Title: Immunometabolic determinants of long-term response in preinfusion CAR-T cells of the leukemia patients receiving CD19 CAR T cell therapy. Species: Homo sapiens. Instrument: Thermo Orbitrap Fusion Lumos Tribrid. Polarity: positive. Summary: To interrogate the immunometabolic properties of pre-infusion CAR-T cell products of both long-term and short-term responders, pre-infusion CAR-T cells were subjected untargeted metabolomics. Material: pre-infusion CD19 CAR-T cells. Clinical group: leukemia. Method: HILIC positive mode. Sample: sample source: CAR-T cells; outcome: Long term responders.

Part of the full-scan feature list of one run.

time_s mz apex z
89 246.243 1.5e5 -
89 360.236 1.1e5 -
89 482.405 1.0e5 -
89 144.077 3.7e5 -
89 365.145 1.1e5 -
90 178.282 4.8e5 -
90 97.065 3.7e5 -
90 396.347 1.9e5 -
90 124.052 6.8e5 -
90 208.170 1.9e5 -
90 123.050 1.8e5 -
90 733.556 1.5e5 -
90 750.542 1.4e5 -
91 244.191 1.1e6 1
91 198.185 2.2e5 -
91 438.379 1.2e5 -
92 239.093 1.5e5 -
92 338.146 1.0e5 -
92 123.057 4.1e5 -
93 140.082 1.5e6 -
93 101.071 1.4e6 -
93 136.087 1.3e6 -
93 95.060 1.2e6 -
93 161.082 9.4e5 -
93 149.082 8.5e5 -
93 112.087 8.1e5 -
93 137.082 6.8e5 -
93 175.098 6.4e5 -
93 151.098 5.9e5 -
93 85.040 5.7e5 -
93 148.087 5.0e5 -
93 134.071 4.8e5 -
93 101.035 4.3e5 -
93 96.056 4.2e5 -
93 200.093 4.2e5 -
93 120.056 3.5e5 -
93 189.113 3.2e5 -
93 126.066 3.2e5 -
93 100.063 3.1e5 -
93 188.093 3.1e5 -
93 155.974 3.0e5 -
93 204.124 2.9e5 -
93 119.060 2.9e5 -
93 229.119 2.7e5 -
93 216.124 2.7e5 -
93 197.001 2.4e5 -
93 121.076 1.9e5 -
93 162.103 1.6e5 -
94 113.107 1.0e6 -
94 97.065 3.9e5 -
94 123.061 3.1e5 -
94 230.104 1.4e5 -
94 214.988 1.3e5 -
94 209.154 1.2e5 -
94 253.119 1.2e5 -
94 386.124 1.2e5 -
94 332.171 1.1e5 -
94 196.097 1.1e5 -
95 180.175 1.2e5 -
96 140.082 1.6e6 -
96 123.080 7.9e5 -
96 202.108 6.5e5 -
96 76.039 5.3e5 -
96 115.050 5.0e5 -
96 167.093 4.2e5 -
96 96.068 4.1e5 -
96 119.082 3.8e5 -
96 84.044 1.7e5 -
96 216.134 1.5e5 -
96 167.081 1.1e5 -
96 123.066 1.1e5 -
96 123.059 2.9e5 -
96 675.543 2.2e5 -
96 125.060 2.0e5 -
96 394.154 1.7e5 -
96 193.006 1.1e5 -
96 184.170 1.1e5 -
97 199.001 1.5e6 -
97 114.091 9.8e5 -
97 200.997 6.4e5 -
97 178.283 4.2e5 -
97 97.065 3.6e5 -
97 201.976 2.7e5 -
97 107.085 2.2e5 -
97 783.572 1.6e5 -
97 537.879 1.6e5 -
97 429.217 1.6e5 -
97 139.050 1.5e5 -
97 283.154 1.4e5 -
97 169.170 1.3e5 -
97 159.970 1.1e5 -
97 95.049 1.1e5 -
97 163.098 1.5e6 -
97 80.049 7.6e5 -
97 179.093 6.3e5 -
97 138.103 4.6e5 -
97 153.113 3.2e5 -
97 121.064 2.8e5 -
97 84.056 2.6e5 -
97 165.077 2.3e5 -
